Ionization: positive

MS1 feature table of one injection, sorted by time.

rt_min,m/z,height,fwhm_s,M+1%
3.58,111.018,3.2e1,7,-
3.59,111.982,1.8e1,2,-
3.60,436.185,2.3e1,7,-
3.61,563.137,3.6e1,3,-
3.61,634.054,2.5e1,4,-
3.61,102.090,2.3e1,3,-
3.61,154.999,2.2e1,7,-
3.61,159.965,8.6e0,6,-
3.62,579.147,2.3e1,3,-
3.63,438.194,2.1e1,4,19
3.64,169.978,1.1e1,4,-
3.65,139.991,9.4e0,3,-
3.65,143.962,7.6e0,6,-
3.66,155.002,2.6e1,5,-
3.66,115.969,1.4e1,6,-
3.67,728.210,1.2e1,4,-
3.68,111.021,3.2e1,13,-
3.68,156.967,8.1e0,2,-
3.69,110.019,1.4e1,7,-
3.69,147.045,1.2e1,2,-
3.70,128.955,4.1e1,9,-
3.70,317.232,9.1e0,2,-
3.70,143.042,7.1e0,4,-
3.70,100.509,1.1e1,8,-
3.71,743.204,2.7e1,3,-
3.73,155.005,1.5e1,6,-
3.74,186.962,2.7e1,4,-
3.75,186.957,3.3e1,14,-
3.75,727.208,2.2e1,4,-
3.75,115.966,1.0e1,6,-
3.77,114.969,1.1e1,5,-
3.78,611.121,1.2e1,3,-
3.79,925.147,2.2e1,3,-
3.79,629.151,1.5e1,5,-
3.80,603.136,5.0e1,7,-
3.80,635.077,4.9e1,3,-
3.80,338.554,2.8e1,5,-
3.80,924.632,1.4e1,3,-
3.80,600.622,1.4e1,2,-
3.80,1184.282,1.2e1,3,-
3.80,925.654,8.1e0,5,-
3.81,597.158,5.2e1,4,-
3.81,139.026,7.1e0,7,-
3.81,111.022,2.3e1,3,-
3.81,582.659,2.1e1,5,-
3.81,112.014,1.4e1,3,-
3.81,634.559,1.3e1,5,-
3.81,317.534,1.0e1,4,-
3.82,634.574,1.6e1,5,-
3.83,406.162,2.0e1,5,-
3.83,584.534,1.1e1,4,-
3.84,186.959,2.7e1,3,-
3.84,156.972,9.1e0,3,-
3.85,128.951,3.4e1,6,-
3.86,130.964,3.3e1,3,-
3.86,1161.309,3.7e1,3,-
3.87,1146.297,2.4e1,3,-
3.87,310.044,1.8e1,4,-
3.87,601.120,1.7e1,4,-
3.88,1183.228,5.0e1,2,-
3.88,1199.223,1.8e1,4,-
3.89,619.075,2.7e1,3,-
3.91,145.936,1.4e1,3,-
3.91,708.076,1.1e1,4,-
3.92,668.084,1.2e1,4,-
3.92,633.147,4.3e1,4,-
3.92,1275.253,4.1e1,3,-
3.93,609.152,4.7e1,2,-
3.93,612.373,3.6e1,3,-
3.93,333.040,2.5e1,3,-
3.93,659.118,1.1e1,5,-
3.93,169.976,8.4e0,3,-
3.94,102.093,2.3e1,24,-
3.94,110.020,1.2e1,4,-
3.96,128.954,4.2e1,7,-
3.97,114.970,1.2e1,4,-
3.97,112.015,1.1e1,6,-
3.97,171.992,7.1e0,8,-
3.98,186.957,3.2e1,8,-
3.98,422.170,2.6e1,2,-
3.99,154.999,2.0e1,13,-
3.99,112.961,1.2e1,3,-
3.99,100.510,7.1e0,6,-
3.99,102.024,7.1e0,3,-
4.00,182.954,7.8e0,5,-
4.01,100.506,9.0e0,5,-
4.03,653.313,4.9e1,2,-
4.03,668.142,3.2e1,3,-
4.04,659.091,1.8e1,2,-
4.04,558.039,9.1e0,5,-
4.07,330.551,2.8e1,5,-
4.07,900.669,2.4e1,4,-
4.07,1153.260,2.0e1,3,-
4.07,331.061,1.3e1,3,-
4.08,592.622,4.2e1,3,-
4.08,350.564,1.1e1,5,-
4.08,1182.725,1.0e1,4,-
4.08,114.970,9.9e0,6,-
4.08,139.023,7.7e0,11,-
4.08,143.962,7.3e0,3,-
4.11,611.167,5.0e1,5,-
4.11,128.952,4.0e1,21,-
4.11,155.006,1.6e1,6,-
4.12,448.103,4.1e1,2,-
4.14,112.961,1.5e1,4,-
4.14,564.768,1.5e1,5,-
4.15,310.540,1.1e1,4,-
4.16,130.966,3.8e1,12,-
4.16,591.607,3.2e1,4,-
4.16,1693.468,2.9e1,3,-
4.16,566.824,2.5e1,5,-
4.16,1748.379,2.0e1,3,-
4.16,565.393,1.9e1,3,-
4.16,331.546,1.4e1,2,-
4.16,1746.364,1.4e1,3,-
4.16,708.075,9.3e0,5,-
4.17,330.557,4.1e1,6,-
4.17,665.074,3.6e1,4,-
4.17,618.566,3.0e1,4,-
4.17,310.034,2.8e1,4,-
4.17,1185.220,2.6e1,3,46
4.17,463.217,1.1e1,3,-
4.17,1152.298,8.4e0,6,-
4.18,145.930,1.1e1,7,-
4.19,186.958,2.7e1,6,-
4.20,757.212,2.4e1,4,-
4.20,548.161,1.6e1,3,-
4.21,158.002,1.8e1,4,-
4.21,156.964,1.0e1,5,-
4.23,185.985,1.1e1,4,-
4.25,462.126,2.1e1,4,-
4.25,126.956,6.1e0,3,-
4.27,159.967,7.6e0,3,-
4.28,596.396,4.5e1,3,-
4.28,633.129,2.5e1,4,-
4.28,1211.288,2.5e1,3,88
4.29,1837.431,4.6e1,3,-
4.29,1245.256,4.4e1,3,-
4.29,647.084,2.4e1,4,-
4.30,651.089,4.7e1,5,-
4.30,648.583,2.4e1,4,-
4.30,945.167,2.3e1,3,-
4.30,552.324,2.2e1,3,-
4.30,325.049,2.3e1,4,-
4.30,567.047,1.1e1,4,-
4.33,155.003,1.7e1,3,-
4.33,112.960,1.2e1,5,-
4.34,115.970,1.3e1,4,-
4.34,143.961,1.2e1,3,-
4.36,100.510,1.5e1,4,-
4.36,112.016,1.4e1,10,-
4.37,171.994,1.0e1,4,-
4.37,156.975,9.1e0,4,-
4.38,102.093,2.4e1,4,-
4.39,197.081,4.8e1,3,-
4.39,105.034,4.3e1,3,-
4.39,102.017,7.1e0,3,-
4.41,608.949,7.0e0,4,-
4.41,629.202,2.9e1,4,-
4.41,624.166,2.7e1,3,-
4.41,559.055,2.0e1,4,-
4.41,143.116,8.4e0,5,-
4.43,647.164,5.0e1,4,-
4.46,575.173,2.8e1,4,-
4.46,575.184,2.5e1,5,-
4.46,611.174,2.0e1,4,-
4.46,159.968,1.2e1,5,-
4.49,577.168,3.1e1,3,49
4.49,139.026,7.1e0,6,-
4.50,186.961,3.3e1,10,-
4.50,155.003,2.4e1,6,-
4.50,112.965,1.1e1,3,-
4.50,102.009,9.7e0,4,-
4.51,182.982,1.8e1,4,-
4.51,115.966,1.7e1,13,-
4.51,137.981,1.1e1,4,-
4.52,594.141,9.1e0,4,-
4.53,102.094,2.7e1,9,-
4.54,128.954,4.4e1,14,-
4.54,110.018,2.0e1,10,-
4.58,302.210,1.8e1,3,-
4.58,159.966,1.0e1,4,-
4.60,114.974,1.3e1,11,-
4.60,117.929,6.1e0,5,-
4.61,461.766,1.9e1,4,-
4.61,447.233,1.0e1,3,-
4.61,143.963,8.1e0,5,-
4.62,285.177,4.7e1,3,-
4.62,100.511,1.3e1,10,-
4.63,577.155,4.3e1,6,-
4.63,356.234,2.6e1,4,-
4.63,267.153,1.6e1,2,-
4.63,611.172,2.3e1,3,-
4.63,100.507,1.2e1,8,-
4.63,185.986,9.6e0,3,-
4.63,139.019,7.1e0,6,-
4.64,504.207,2.5e1,3,-
4.65,169.983,1.3e1,9,-
4.66,341.138,2.9e1,3,-
4.67,757.199,3.0e1,5,-
4.67,145.941,1.1e1,3,-
4.67,110.024,7.8e0,3,-
4.68,140.993,6.1e0,3,-
4.69,165.056,3.1e1,3,-
4.70,112.959,1.3e1,6,-
4.74,671.174,2.4e1,3,-
4.74,143.964,7.1e0,6,-
4.75,128.952,4.7e1,14,-
4.75,596.178,3.2e1,12,-
4.75,139.021,8.1e0,7,-
4.76,639.165,5.2e1,3,20
4.76,408.183,1.3e1,3,-
4.77,182.977,1.3e1,7,-
4.77,100.508,1.1e1,11,-
4.78,111.018,3.9e1,12,-
4.78,578.163,2.3e1,4,-
4.78,201.007,1.2e1,5,-
4.79,154.997,2.1e1,6,-
4.79,111.982,1.9e1,5,-
4.79,117.962,7.1e0,5,-
4.81,186.957,3.8e1,14,-
4.81,236.945,6.1e0,5,-
4.82,130.969,4.8e1,47,-
4.84,334.988,1.7e1,4,-
4.85,459.133,2.2e1,4,-
4.85,142.966,8.1e0,2,-
4.86,479.127,4.9e1,3,-
4.86,494.129,4.2e1,3,-
4.86,1594.374,1.4e1,4,-
4.86,824.627,1.1e1,4,-
4.86,143.962,9.1e0,5,-
4.87,565.163,3.3e1,6,-
4.87,211.137,1.5e1,4,-
4.88,825.132,5.2e1,5,47
4.88,785.191,1.3e1,3,-
4.88,810.136,8.1e0,3,-
4.89,824.143,5.3e1,4,-
4.89,648.090,2.1e1,4,-
4.90,114.975,1.2e1,7,-
4.90,201.013,1.1e1,4,-
4.93,301.082,1.8e1,3,-
4.94,155.004,2.1e1,4,-
4.96,567.169,3.5e1,4,-
4.97,111.020,5.0e1,57,-
4.97,128.954,4.6e1,13,-
4.97,115.965,1.8e1,6,-
4.97,143.963,8.5e0,3,-
4.98,580.169,8.7e0,4,-
4.99,114.967,8.1e0,4,-
5.01,565.141,4.2e1,4,-
5.01,671.198,2.6e1,4,31
5.03,110.020,1.8e1,6,-
5.04,155.000,2.8e1,7,-
5.05,143.959,1.1e1,3,-
5.07,112.016,2.2e1,13,-
5.07,145.932,1.5e1,6,-
5.07,100.510,1.3e1,14,-
5.08,347.079,3.3e1,4,-
5.08,112.959,1.6e1,5,-
5.11,447.178,3.2e1,4,-
5.11,159.964,1.3e1,4,-
5.11,425.195,1.0e1,3,-
5.11,833.207,7.1e0,4,-
5.12,307.101,3.7e1,4,-
5.14,111.984,2.4e1,16,-
5.14,115.969,1.5e1,10,-
5.14,111.519,1.1e1,4,-
5.15,241.886,9.1e0,6,-
5.16,773.223,1.4e1,3,-
5.16,143.040,6.1e0,2,-
5.18,130.969,5.3e1,12,-
5.18,655.195,1.2e1,5,-
5.19,110.018,2.1e1,12,-
5.19,145.932,1.9e1,3,-
5.19,184.990,8.2e0,3,-
5.20,156.966,1.1e1,4,-
5.20,117.935,9.0e0,3,-
5.21,433.116,4.4e1,3,-
5.24,105.034,1.5e1,2,-
5.25,201.008,1.8e1,7,-
5.27,635.117,7.1e0,3,-
5.29,1530.315,2.4e1,3,-
5.29,689.220,9.1e0,4,-
5.29,497.082,7.1e0,4,-
5.30,590.070,3.8e1,4,-
5.30,426.035,9.6e0,4,-
5.30,522.260,9.1e0,4,-
5.31,955.247,4.9e1,3,-
5.31,100.510,1.3e1,6,-
5.32,508.122,9.1e0,5,-
5.33,133.103,1.7e1,3,-
5.37,143.964,9.1e0,5,-
5.37,145.931,9.1e0,4,-
5.38,145.960,7.5e0,5,-
5.38,788.211,7.1e0,4,-
5.39,112.961,1.1e1,3,-
5.39,102.015,1.0e1,3,-
5.41,102.093,2.1e1,13,-
5.41,139.989,1.2e1,5,-
5.41,137.985,8.6e0,4,-
5.42,236.951,8.1e0,5,-
5.42,684.199,7.1e0,5,-
5.44,112.016,2.4e1,30,-
5.45,169.978,1.2e1,7,-
5.45,171.148,7.3e0,6,-
5.45,719.216,2.8e1,3,-
5.46,660.209,1.8e1,4,-
5.46,117.934,1.3e1,5,-
5.47,659.197,4.1e1,3,-
5.47,171.998,1.3e1,4,-
5.48,158.007,1.9e1,5,-
5.48,182.986,1.7e1,3,-
5.49,154.997,2.6e1,4,-
5.50,495.154,1.2e1,8,-
5.50,486.262,8.1e0,4,-
5.50,744.233,2.0e1,4,-
5.50,165.994,6.7e0,6,-
5.50,184.975,6.3e0,4,-
5.52,680.202,2.2e1,4,-
5.52,159.967,2.1e1,5,-
5.53,745.202,2.4e1,5,-
5.53,115.969,2.2e1,6,-
5.53,391.284,8.1e0,4,-
5.54,719.216,2.1e1,4,-
5.54,267.162,9.1e0,4,-
5.56,144.985,7.1e0,4,-
5.56,100.509,1.7e1,17,-
5.56,143.956,1.0e1,3,-
5.57,186.961,4.4e1,25,-
5.57,158.010,1.5e1,5,-
5.58,110.020,1.9e1,4,-
5.58,126.963,7.1e0,2,-
5.59,130.968,5.3e1,5,-
5.59,169.973,8.1e0,6,-
5.60,111.980,2.2e1,5,-
5.62,112.018,2.9e1,6,-
5.62,115.965,1.7e1,11,-
5.63,719.225,2.7e1,4,-
5.65,110.016,2.4e1,5,-
5.65,142.957,6.3e0,5,-
5.66,493.138,2.2e1,3,-
5.66,720.227,1.2e1,4,-
5.67,117.965,8.1e0,3,-
5.68,437.146,7.1e0,4,-
5.69,165.987,7.1e0,4,-
5.70,739.198,2.5e1,4,-
5.70,405.114,9.1e0,3,-
5.71,112.017,2.3e1,11,-
5.72,169.978,1.7e1,9,-
5.72,158.001,1.4e1,5,-
5.72,112.519,9.7e0,5,-
5.72,111.519,8.4e0,5,-
5.75,102.094,2.1e1,5,-
5.77,128.952,4.8e1,6,-
5.78,117.938,6.8e0,6,-
5.78,139.961,7.1e0,4,-
5.79,115.967,1.7e1,9,-
5.79,112.959,1.7e1,5,-
5.80,331.090,2.2e1,4,-
5.80,111.524,1.2e1,3,-
5.82,201.007,1.4e1,4,-
5.84,128.955,4.5e1,9,-
5.84,111.982,2.1e1,11,-
5.84,117.967,9.1e0,6,-
5.85,171.990,9.1e0,3,-
5.86,169.980,9.1e0,4,-
5.89,115.965,2.2e1,3,-
5.89,233.990,1.5e1,3,-
5.89,165.981,6.7e0,4,-
5.91,154.997,2.5e1,6,-
5.91,159.965,1.2e1,12,-
5.91,117.935,9.0e0,5,-
5.92,128.953,5.2e1,12,-
5.94,1279.067,8.8e0,4,-
5.94,111.989,2.0e1,6,-
5.96,114.974,1.2e1,10,-
5.96,147.970,7.1e0,4,-
5.97,111.516,7.1e0,4,-
5.98,110.019,2.1e1,16,-
5.98,115.964,1.7e1,3,-
5.98,102.015,9.4e0,9,-
6.00,102.089,1.9e1,5,-
6.00,211.135,4.9e1,4,-
6.00,112.517,7.1e0,8,-
6.01,113.016,7.1e0,4,-
6.03,142.968,1.0e1,9,-
6.05,112.959,1.5e1,3,-
6.05,145.932,1.5e1,7,-
6.05,159.960,1.3e1,4,-
6.06,700.211,2.3e1,3,-
6.07,186.959,4.3e1,6,-
6.07,659.208,2.2e1,4,-
6.07,158.004,1.7e1,8,-
6.07,139.990,1.3e1,7,-
6.08,154.995,3.0e1,5,-
6.09,659.193,1.8e1,5,-
6.10,111.984,2.7e1,9,-
6.10,154.999,2.6e1,6,-
6.11,102.093,2.4e1,9,-
6.11,117.934,7.1e0,4,-
